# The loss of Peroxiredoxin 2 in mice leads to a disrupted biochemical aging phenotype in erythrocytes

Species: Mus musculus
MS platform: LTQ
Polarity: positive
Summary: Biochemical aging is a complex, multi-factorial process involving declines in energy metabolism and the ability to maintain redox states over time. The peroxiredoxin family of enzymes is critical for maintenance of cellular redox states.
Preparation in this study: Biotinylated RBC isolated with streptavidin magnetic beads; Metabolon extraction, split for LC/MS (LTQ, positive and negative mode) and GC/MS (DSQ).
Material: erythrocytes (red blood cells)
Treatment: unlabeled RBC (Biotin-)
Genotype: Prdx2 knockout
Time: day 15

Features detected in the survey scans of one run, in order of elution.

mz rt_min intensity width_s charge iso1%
145.1 2.49 2.0e4 24 - -
305.1 2.49 9.7e3 3 - -
206.1 2.50 6.2e4 2 - -
188.0 2.50 4.3e4 2 - -
319.2 2.50 2.4e4 2 - -
177.0 2.50 2.0e4 24 - -
297.1 2.50 1.2e4 2 - -
441.8 2.50 1.1e4 4 - -
328.2 2.51 3.6e4 2 - -
127.2 2.54 1.9e4 6 - -
411.3 2.54 1.5e4 10 - -
474.1 2.54 1.0e4 2 - -
178.1 2.54 2.4e4 30 - -
225.1 2.54 1.4e4 7 - -
195.1 2.55 5.7e4 23 - -
190.1 2.55 2.8e4 23 - -
162.1 2.55 2.2e4 24 - -
236.1 2.55 9.9e3 21 - -
274.1 2.56 1.2e4 4 - -
198.0 2.57 6.5e4 4 - -
227.1 2.57 5.1e4 2 - -
228.1 2.57 3.1e4 3 - -
284.1 2.57 2.9e4 3 - -
233.3 2.57 2.2e4 11 - -
275.0 2.57 1.7e4 2 - -
411.7 2.57 1.6e4 16 - -
258.0 2.57 1.5e4 4 - -
189.0 2.57 1.4e4 23 - -
259.1 2.57 1.1e4 11 - -
214.0 2.58 2.4e4 3 - -
161.0 2.58 1.9e4 23 - -
219.1 2.58 1.8e4 7 - -
296.0 2.58 9.0e3 8 - -
143.1 2.59 2.1e4 65 - -
288.0 2.59 9.3e3 7 - -
261.2 2.59 6.7e4 2 1 25
192.0 2.59 3.7e4 3 - -
329.8 2.59 2.6e4 14 - -
229.0 2.59 1.7e4 8 - -
372.1 2.59 1.1e4 3 - -
359.0 2.60 2.4e4 2 - -
360.0 2.60 1.4e4 2 1 29
285.0 2.60 1.2e4 2 - -
221.0 2.60 1.0e4 8 - -
358.0 2.60 9.1e3 2 - -
375.1 2.61 2.0e4 2 1 40
337.0 2.61 1.0e4 5 - -
301.9 2.61 3.4e4 3 - -
410.9 2.61 1.6e4 8 - -
614.9 2.61 1.6e4 2 - -
424.1 2.61 1.0e4 4 - -
442.0 2.61 9.9e3 6 - -
245.0 2.62 7.1e4 3 - -
591.0 2.62 3.8e4 2 1 20
774.6 2.62 3.1e4 2 - -
606.9 2.62 2.9e4 2 1 43
216.1 2.62 2.8e4 6 - -
611.1 2.62 2.4e4 2 1 16
575.2 2.62 2.3e4 2 - -
609.0 2.62 1.9e4 2 1 54
616.8 2.62 1.9e4 2 - -
399.6 2.62 1.8e4 3 - -
381.3 2.62 1.7e4 4 - -
474.0 2.62 1.6e4 3 - -
438.4 2.62 1.4e4 2 - -
617.8 2.62 1.3e4 2 - -
413.0 2.62 1.3e4 2 - -
363.1 2.62 1.2e4 2 - -
311.0 2.62 1.2e4 3 - -
685.0 2.62 1.1e4 2 - -
613.1 2.62 1.1e4 2 - -
765.1 2.62 1.0e4 2 - -
686.2 2.62 9.7e3 1 1 50
435.1 2.62 9.7e3 3 1 41
316.0 2.63 3.9e4 3 1 21
244.1 2.63 3.5e4 3 - -
319.0 2.63 3.2e4 2 1 21
422.0 2.63 3.1e4 2 - -
453.6 2.63 2.8e4 2 1 30
287.0 2.63 2.0e4 4 - -
595.1 2.63 1.9e4 2 1 28
605.2 2.63 1.6e4 2 - -
433.1 2.63 1.5e4 2 1 43
569.6 2.63 1.5e4 2 - -
355.2 2.63 1.4e4 2 - -
628.1 2.63 1.3e4 2 - -
615.9 2.63 1.0e4 3 - -
599.8 2.63 9.7e3 2 - -
431.1 2.64 3.2e4 2 1 10
423.0 2.64 2.0e4 2 - -
215.1 2.64 2.0e4 6 - -
243.2 2.64 1.5e4 3 - -
407.2 2.64 1.3e4 3 - -
596.9 2.64 1.1e4 2 - -
457.1 2.64 3.6e4 3 - -
458.2 2.64 3.0e4 4 1 32
183.1 2.64 2.4e4 7 - -
301.0 2.64 1.5e4 3 - -
315.0 2.64 1.3e4 6 - -
281.1 2.64 1.2e4 3 - -
307.0 2.64 1.1e4 4 - -
199.0 2.65 4.9e4 6 - -
192.0 2.65 2.4e4 5 - -
323.4 2.65 1.2e4 14 - -
140.2 2.65 1.1e4 5 - -
336.2 2.65 9.2e3 4 - -
105.1 2.66 1.5e4 6 - -
193.1 2.66 1.3e4 5 - -
334.1 2.66 1.2e4 2 - -
197.0 2.67 3.0e4 6 - -
268.1 2.67 2.7e4 3 - -
410.4 2.67 9.7e3 6 - -
236.1 2.67 9.3e3 5 - -
269.2 2.67 9.2e3 5 - -
273.1 2.67 9.0e3 20 - -
394.5 2.68 3.0e4 3 - -
194.0 2.68 2.4e4 6 - -
363.2 2.69 1.6e4 2 1 32
333.1 2.69 1.1e4 2 - -
258.1 2.69 1.8e4 3 - -
296.0 2.69 9.3e3 6 - -
341.1 2.69 9.1e3 3 - -
329.3 2.70 2.4e4 2 - -
115.2 2.70 1.5e4 7 - -
141.2 2.70 1.3e4 6 - -
372.2 2.71 2.7e4 2 1 25
177.0 2.71 1.8e4 5 - -
219.1 2.71 1.5e4 5 - -
121.1 2.71 5.0e4 5 - -
209.2 2.71 4.5e4 2 - -
180.1 2.72 5.8e4 6 - -
156.1 2.72 2.7e4 3 - -
218.1 2.72 2.3e4 6 - -
299.1 2.73 1.3e4 7 - -
344.9 2.73 1.3e4 4 - -
595.1 2.73 4.3e4 3 - -
849.6 2.73 2.6e4 1 - -
231.0 2.73 2.5e4 5 - -
653.9 2.73 1.9e4 3 1 43
517.7 2.73 1.8e4 3 - -
511.9 2.73 1.7e4 2 - -
357.8 2.73 1.4e4 2 - -
350.0 2.73 1.2e4 3 - -
454.9 2.73 9.3e3 3 - -
259.8 2.74 6.0e4 3 - -
222.0 2.74 5.6e4 3 - -
239.1 2.74 2.8e4 6 - -
306.0 2.74 2.4e4 2 - -
385.8 2.74 2.1e4 2 - -
497.9 2.74 2.0e4 3 - -
500.8 2.74 1.6e4 3 - -
421.4 2.74 1.6e4 3 - -
387.0 2.74 1.5e4 2 - -
298.4 2.74 1.5e4 3 - -
335.1 2.74 1.5e4 4 - -
655.9 2.74 1.3e4 3 - -
485.9 2.74 1.2e4 3 - -
308.1 2.74 1.1e4 4 - -
477.7 2.74 1.1e4 2 - -
224.1 2.75 3.3e4 8 - -
314.0 2.75 1.9e4 2 - -
416.0 2.75 1.7e4 3 - -
317.0 2.75 1.4e4 1 - -
635.9 2.75 1.1e4 2 - -
286.1 2.75 1.1e4 9 - -
593.6 2.76 4.2e4 2 - -
330.9 2.76 3.2e4 4 - -
595.8 2.76 2.0e4 3 1 60
333.9 2.76 1.4e4 3 - -
192.0 2.77 1.8e4 11 - -
191.1 2.77 1.5e4 11 - -
329.2 2.78 1.6e4 3 - -
328.1 2.78 1.5e4 2 - -
141.1 2.78 1.6e4 11 - -
121.1 2.79 4.1e4 11 - -
188.1 2.79 3.9e4 9 - -
252.1 2.81 5.1e4 2 1 16
257.1 2.81 3.7e4 2 - -
270.0 2.81 2.5e4 2 - -
251.1 2.81 1.9e4 11 - -
272.1 2.81 1.4e4 18 - -
318.1 2.81 1.9e4 2 - -
560.1 2.81 1.8e4 1 1 22
340.3 2.82 2.1e4 2 - -
122.2 2.83 1.1e4 23 - -
329.8 2.84 3.5e4 7 - -
258.1 2.84 1.3e4 11 - -
500.1 2.84 1.2e4 3 1 36
233.4 2.85 2.4e4 8 - -
419.1 2.85 9.8e3 8 - -
459.0 2.85 9.1e3 2 - -
385.3 2.86 9.8e3 2 - -
667.7 2.86 1.2e4 3 - -
410.2 2.86 9.8e3 6 - -
416.1 2.87 2.6e4 2 - -
193.2 2.87 1.7e4 11 - -
212.0 2.88 3.0e4 10 - -
329.1 2.88 1.6e4 4 - -
235.0 2.88 1.3e4 12 - -
211.0 2.89 4.6e4 2 - -
